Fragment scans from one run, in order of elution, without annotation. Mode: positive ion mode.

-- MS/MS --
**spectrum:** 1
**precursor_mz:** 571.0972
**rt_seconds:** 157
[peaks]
226.0253|3.60,
279.0891|2.11,
293.0126|16.42,
301.0725|100.00,
302.0747|16.06,
303.0749|3.85

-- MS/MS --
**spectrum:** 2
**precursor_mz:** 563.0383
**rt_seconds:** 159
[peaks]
156.0151|5.97,
213.1161|5.02,
271.0301|10.24,
279.0912|17.30,
293.0138|100.00,
294.0170|10.83,
295.0118|4.66,
308.9808|7.41,
309.9938|4.22,
311.0282|3.96,
326.9889|6.10,
344.9990|10.81,
363.0142|8.59,
364.9958|6.38

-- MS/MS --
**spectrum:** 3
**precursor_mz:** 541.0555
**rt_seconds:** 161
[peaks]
108.0468|8.56,
110.0629|6.43,
156.0107|100.00,
177.0143|6.26,
203.9607|5.09,
261.1051|6.09,
271.0324|64.79,
272.0316|6.01,
273.0329|12.94,
279.0928|5.34,
363.0052|10.56,
364.0449|4.97,
395.1228|5.88,
499.0558|5.59

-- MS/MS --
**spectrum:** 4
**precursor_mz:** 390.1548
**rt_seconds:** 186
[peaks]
198.0912|8.69,
214.0863|100.00,
215.0892|27.32,
225.0715|5.30,
226.0849|22.78,
229.1116|5.12,
252.0646|22.69,
254.1189|4.98,
262.9655|3.82,
270.0743|24.46,
284.0913|11.35,
298.1076|6.16,
358.1276|4.75,
390.1518|9.67

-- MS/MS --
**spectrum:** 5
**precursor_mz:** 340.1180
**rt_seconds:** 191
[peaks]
179.9511|6.72,
182.0600|33.59,
183.0632|15.31,
186.0522|5.62,
186.9577|5.78,
195.0903|7.09,
210.0522|26.61,
234.8639|6.25,
254.0470|27.61,
255.0563|6.51,
282.0753|100.00,
283.0789|21.51,
312.0837|8.07,
340.1193|19.85

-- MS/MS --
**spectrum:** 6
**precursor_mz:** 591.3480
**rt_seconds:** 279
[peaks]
105.0705|3.57,
117.0690|2.12,
155.0845|2.22,
191.0864|3.85,
233.1333|28.39,
234.1363|4.53,
278.1907|100.00,
279.1934|24.08

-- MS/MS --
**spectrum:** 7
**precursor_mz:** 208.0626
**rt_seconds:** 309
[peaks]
121.0772|6.81,
133.0641|5.36,
137.9405|6.14,
147.1186|7.09,
148.9924|5.58,
149.0175|4.69,
184.1120|100.00,
185.1165|29.20,
191.0076|6.37,
196.1136|13.06,
203.0913|7.65,
204.9511|7.37,
205.0018|4.69

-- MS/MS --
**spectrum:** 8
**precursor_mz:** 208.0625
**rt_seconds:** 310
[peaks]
97.9939|7.16,
107.0533|6.23,
108.0788|5.91,
112.9897|6.35,
114.9554|6.35,
119.0904|6.54,
124.0377|5.29,
132.0137|5.29,
164.9868|7.41,
176.0909|5.54,
178.0631|5.36,
184.0097|5.98,
184.1124|100.00,
194.0931|6.29

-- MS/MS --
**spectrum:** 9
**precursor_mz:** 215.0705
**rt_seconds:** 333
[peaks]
156.0797|3.27,
167.0739|2.99,
184.1120|100.00,
185.1163|13.57,
196.1147|5.83,
212.1075|97.66,
213.1102|11.81

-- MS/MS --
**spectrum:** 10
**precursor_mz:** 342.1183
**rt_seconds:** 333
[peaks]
184.1123|7.87,
212.1075|13.07,
268.0971|100.00,
269.1002|16.36,
276.0913|10.00,
286.1078|17.65,
294.1016|12.85,
298.0755|11.60,
314.0862|10.86,
316.0858|16.88,
319.0959|8.17,
328.1015|12.10,
334.0965|28.12,
342.1172|7.53

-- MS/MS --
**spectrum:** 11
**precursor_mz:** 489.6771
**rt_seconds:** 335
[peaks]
268.0967|45.65,
269.1004|8.11,
286.1069|6.44,
305.0804|13.45,
314.0857|29.59,
319.0961|32.35,
328.1012|56.93,
329.1047|5.35,
333.1116|74.76,
334.1068|9.47,
342.1168|100.00,
343.1193|8.76,
388.1066|10.25,
489.6767|8.84

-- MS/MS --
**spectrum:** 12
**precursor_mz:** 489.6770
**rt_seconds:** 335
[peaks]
268.0967|60.89,
269.1001|12.01,
286.1076|9.73,
305.0807|19.02,
314.0855|38.33,
316.0849|6.52,
319.0960|38.43,
328.1014|61.38,
333.1116|71.92,
334.1021|9.74,
342.1169|100.00,
343.1188|9.12,
388.1064|12.30,
489.6777|9.53

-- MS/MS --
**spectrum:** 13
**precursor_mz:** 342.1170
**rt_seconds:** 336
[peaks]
184.1124|7.12,
212.1071|15.16,
258.0796|6.50,
268.0968|100.00,
269.1001|17.38,
276.0907|10.01,
286.1075|19.40,
294.1009|12.56,
298.0745|12.93,
314.0858|11.65,
316.0853|17.59,
319.0970|8.81,
328.0998|9.47,
334.0962|26.59

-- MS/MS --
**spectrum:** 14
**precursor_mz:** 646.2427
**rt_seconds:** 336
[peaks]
268.0968|23.54,
269.1003|4.51,
286.1070|4.52,
314.1380|4.64,
328.1016|2.68,
333.1121|8.01,
336.1202|100.00,
337.1234|6.52,
342.1171|14.14,
489.6771|6.19,
490.1777|3.30

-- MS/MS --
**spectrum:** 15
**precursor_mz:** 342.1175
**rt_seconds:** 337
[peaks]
184.1120|8.35,
212.1069|17.20,
258.0804|6.42,
268.0973|100.00,
269.1003|18.42,
276.0904|10.88,
286.1073|21.06,
294.1013|14.05,
298.0758|13.54,
314.0855|8.84,
316.0856|17.76,
328.0999|8.78,
334.0963|32.79,
342.1181|6.60

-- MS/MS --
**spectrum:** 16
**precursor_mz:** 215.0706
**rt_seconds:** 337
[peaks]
121.0170|2.82,
139.0297|2.72,
156.0803|5.56,
162.0889|8.89,
184.1129|94.97,
185.1155|19.32,
188.1066|3.79,
196.1122|4.15,
212.1077|100.00,
213.1122|14.97

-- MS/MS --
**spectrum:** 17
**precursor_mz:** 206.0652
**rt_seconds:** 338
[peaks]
115.0558|15.34,
119.0056|14.87,
158.1159|17.88,
160.9927|17.88,
181.0930|14.25,
182.0983|24.68,
184.1122|100.00,
185.0842|12.34,
185.1160|30.54,
188.9724|25.00,
196.1121|17.57,
197.1135|13.13

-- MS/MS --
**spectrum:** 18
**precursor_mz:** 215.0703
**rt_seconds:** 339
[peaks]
103.0083|4.12,
139.0304|2.22,
154.0645|2.26,
156.0795|4.33,
157.0843|3.01,
162.0930|9.42,
181.0914|2.09,
183.1023|2.94,
184.1123|92.82,
185.1171|13.48,
196.1129|3.72,
212.1069|100.00,
213.1118|14.70

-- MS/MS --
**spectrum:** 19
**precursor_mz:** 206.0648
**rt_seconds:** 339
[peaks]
85.0048|8.20,
100.9892|4.91,
103.0056|4.86,
112.9855|4.69,
127.0593|9.77,
167.0669|5.39,
168.0237|4.37,
172.0848|5.55,
172.1184|4.86,
179.0822|4.58,
183.1136|5.61,
184.1130|100.00,
185.1136|12.08,
188.0334|5.39

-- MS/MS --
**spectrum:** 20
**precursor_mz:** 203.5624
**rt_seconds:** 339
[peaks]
103.0006|6.67,
121.0138|7.21,
129.0960|5.66,
136.9483|5.96,
139.0269|11.32,
155.0728|8.99,
156.0827|7.75,
158.9325|6.91,
163.0355|11.85,
177.0481|5.30,
182.0957|7.21,
184.1127|100.00,
185.1170|9.59,
196.1091|6.31

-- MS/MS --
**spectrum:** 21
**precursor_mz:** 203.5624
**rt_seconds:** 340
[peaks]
84.9595|4.31,
103.0109|5.80,
121.0176|3.91,
129.1063|4.90,
131.0429|4.99,
152.0004|4.09,
164.9505|4.40,
172.1163|4.18,
180.8981|3.68,
184.1125|100.00,
184.1507|5.75,
185.1131|6.11,
185.9329|3.68,
196.1089|4.81

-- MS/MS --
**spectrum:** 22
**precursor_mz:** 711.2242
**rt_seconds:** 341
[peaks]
334.0968|2.01,
336.1241|5.34,
346.0995|2.01,
388.0662|3.45,
398.0901|66.50,
399.0943|16.97,
416.1016|100.00,
417.1037|17.24,
418.1037|2.37,
711.2280|3.39

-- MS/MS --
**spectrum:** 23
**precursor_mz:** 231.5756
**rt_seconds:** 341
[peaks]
109.1011|34.25,
131.0023|32.67,
135.0775|34.25,
143.0873|35.45,
167.0239|50.98,
173.0802|30.69,
202.1013|55.37,
203.0725|33.86,
212.1076|100.00

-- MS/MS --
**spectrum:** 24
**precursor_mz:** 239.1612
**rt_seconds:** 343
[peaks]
113.9966|32.64,
143.9519|30.32,
181.0386|22.36,
184.1147|33.67,
212.1072|100.00,
215.0180|20.06

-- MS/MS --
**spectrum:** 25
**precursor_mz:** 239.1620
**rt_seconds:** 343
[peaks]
101.9687|19.68,
103.0062|19.68,
131.0066|12.07,
143.9726|15.80,
155.0865|22.06,
163.0236|12.07,
184.1084|50.10,
185.1207|13.56,
199.1046|17.74,
204.0199|19.37,
204.9469|16.39,
212.1076|100.00,
213.1078|11.47

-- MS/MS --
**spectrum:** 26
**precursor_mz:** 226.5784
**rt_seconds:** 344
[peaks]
131.0079|12.66,
139.0262|8.20,
145.0225|6.67,
148.9671|6.21,
163.0958|6.60,
184.1108|97.85,
185.1171|8.59,
190.0454|7.82,
201.1174|9.28,
211.0968|5.91,
212.1064|100.00,
213.1096|6.29

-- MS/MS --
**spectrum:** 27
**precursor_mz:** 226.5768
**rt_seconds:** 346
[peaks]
137.0327|39.31,
146.9989|31.71,
155.0816|29.66,
157.0654|39.31,
184.1113|85.84,
189.0625|33.79,
197.0098|27.59,
203.9467|30.00,
205.9982|30.00,
210.0970|33.11,
212.1079|100.00,
213.1076|50.34

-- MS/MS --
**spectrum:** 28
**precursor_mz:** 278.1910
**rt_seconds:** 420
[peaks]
113.0237|6.58,
117.0675|10.18,
121.0280|10.38,
127.8862|6.32,
128.0807|7.15,
149.0229|100.00,
150.0268|5.82,
167.0299|9.99,
168.9059|5.63,
180.0888|6.13,
192.8984|7.21,
195.0266|7.78,
204.0917|8.67,
205.9086|6.45

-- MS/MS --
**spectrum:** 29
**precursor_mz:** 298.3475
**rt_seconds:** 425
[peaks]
135.1158|3.81,
136.9240|4.53,
158.1891|21.51,
174.9068|4.01,
176.9080|3.44,
177.0071|3.97,
186.2225|13.57,
203.0274|4.90,
210.9221|3.97,
215.1252|3.56,
230.9679|3.60,
250.9851|4.37,
264.8445|3.60,
298.3442|100.00

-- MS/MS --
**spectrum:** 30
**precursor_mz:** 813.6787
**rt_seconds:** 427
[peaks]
83.0970|7.19,
184.0727|100.00,
185.0758|15.52,
232.9585|4.90,
247.2044|6.19,
289.1374|4.76,
315.9805|5.81,
337.2079|4.76,
388.8950|4.47,
446.0540|5.09,
449.0023|4.86,
603.9938|6.23,
798.3727|5.62,
811.5455|5.71

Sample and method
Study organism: Homo sapiens
Mass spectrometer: maXis
Repository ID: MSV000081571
